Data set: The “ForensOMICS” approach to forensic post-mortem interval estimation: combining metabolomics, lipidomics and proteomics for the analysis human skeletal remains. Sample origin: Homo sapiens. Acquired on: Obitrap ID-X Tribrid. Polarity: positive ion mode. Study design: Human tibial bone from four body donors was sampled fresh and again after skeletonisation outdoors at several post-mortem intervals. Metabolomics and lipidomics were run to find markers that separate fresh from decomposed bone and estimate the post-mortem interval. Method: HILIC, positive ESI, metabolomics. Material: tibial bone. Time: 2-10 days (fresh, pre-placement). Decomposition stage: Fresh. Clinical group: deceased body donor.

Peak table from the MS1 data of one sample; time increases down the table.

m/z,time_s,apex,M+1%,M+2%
415.2536,378,4.6e4,-,-
685.5634,378,4.5e4,-,-
771.5506,378,4.5e4,-,-
401.7633,378,4.3e4,-,-
481.2609,378,4.3e4,-,-
243.1445,380,6.2e4,-,-
125.0705,381,4.4e4,-,-
173.4604,382,1.4e5,-,-
582.3699,382,9.5e4,-,-
597.7497,382,5.6e4,-,-
672.4088,382,5.2e4,-,-
598.4187,382,4.5e4,-,-
549.2655,384,1.7e5,-,-
842.0235,384,1.3e5,-,-
412.2187,384,1.0e5,-,-
129.1018,384,7.9e4,-,-
655.0787,384,6.5e4,-,-
945.6499,384,4.3e4,-,-
434.2004,385,5.2e4,-,-
670.0880,387,4.5e4,71,-
328.1607,388,1.3e5,-,-
246.1805,388,1.1e5,-,-
199.1184,388,8.8e4,-,-
311.1341,388,8.7e4,-,-
203.0146,388,8.4e4,-,-
712.3286,388,7.7e4,46,-
350.1430,389,8.3e4,-,-
354.1767,389,5.0e4,-,-
907.5605,390,5.0e4,-,-
173.4621,391,2.0e5,-,-
515.2102,391,1.4e5,39,-
143.0811,391,8.6e4,-,-
187.1184,391,6.1e4,-,-
537.1916,391,5.5e4,-,-
651.1196,391,5.1e4,-,-
331.0013,391,4.3e4,-,-
134.0708,392,1.2e5,-,-
173.4586,393,3.4e5,-,-
410.7871,393,1.1e5,-,-
137.0817,393,9.3e4,-,-
240.1012,393,8.1e4,-,-
254.1600,393,5.4e4,-,-
451.8138,393,4.7e4,-,-
554.3921,393,4.4e4,-,-
229.1540,394,2.6e5,-,-
581.7011,395,1.7e5,137,-
230.1573,395,4.6e4,-,-
753.4697,396,3.2e5,-,-
552.3505,396,2.8e5,97,-
756.0312,396,2.4e5,-,-
567.0258,396,2.3e5,19,-
596.3766,396,2.3e5,70,-
775.4830,396,2.2e5,79,-
493.6495,396,2.2e5,-,-
797.9972,396,2.0e5,-,-
777.5423,396,1.9e5,-,-
841.5213,396,1.8e5,59,-
548.7264,396,1.7e5,-,-
594.4440,396,1.5e5,-,-
863.5348,396,1.5e5,66,-
563.4018,396,1.5e5,-,-
696.4363,396,1.4e5,-,-
625.7271,396,1.4e5,134,-
819.5088,396,1.4e5,52,-
611.0518,396,1.4e5,131,-
538.3442,396,1.3e5,-,-
511.3262,396,1.3e5,-,-
624.4541,396,1.2e5,-,-
479.3085,396,1.2e5,56,-
467.3004,396,1.1e5,-,-
508.9934,396,1.1e5,-,-
708.5099,396,1.1e5,30,-
682.9970,396,1.0e5,-,-
879.6098,396,1.0e5,67,-
401.2615,396,9.6e4,30,-
464.2987,396,9.5e4,-,-
640.4025,396,9.3e4,-,-
305.1563,396,9.3e4,-,-
732.4595,396,9.2e4,-,-
688.4336,396,8.7e4,-,-
885.5480,396,8.4e4,49,-
784.4879,396,7.6e4,-,-
534.3865,396,7.4e4,-,-
907.5612,396,6.6e4,-,-
653.4134,396,6.3e4,-,-
408.3683,396,6.2e4,-,-
655.4129,396,6.1e4,-,-
684.4284,396,6.1e4,-,-
379.2486,396,5.7e4,-,-
641.0718,396,5.7e4,-,-
564.0707,396,5.7e4,-,-
637.1130,396,5.4e4,-,-
524.0028,396,5.1e4,-,-
951.5875,396,5.0e4,81,-
666.4673,396,4.9e4,-,-
341.1813,396,4.8e4,-,-
572.9319,396,4.7e4,-,-
902.6263,396,4.7e4,-,-
582.7044,396,4.5e4,-,-
164.0701,396,4.5e4,-,-
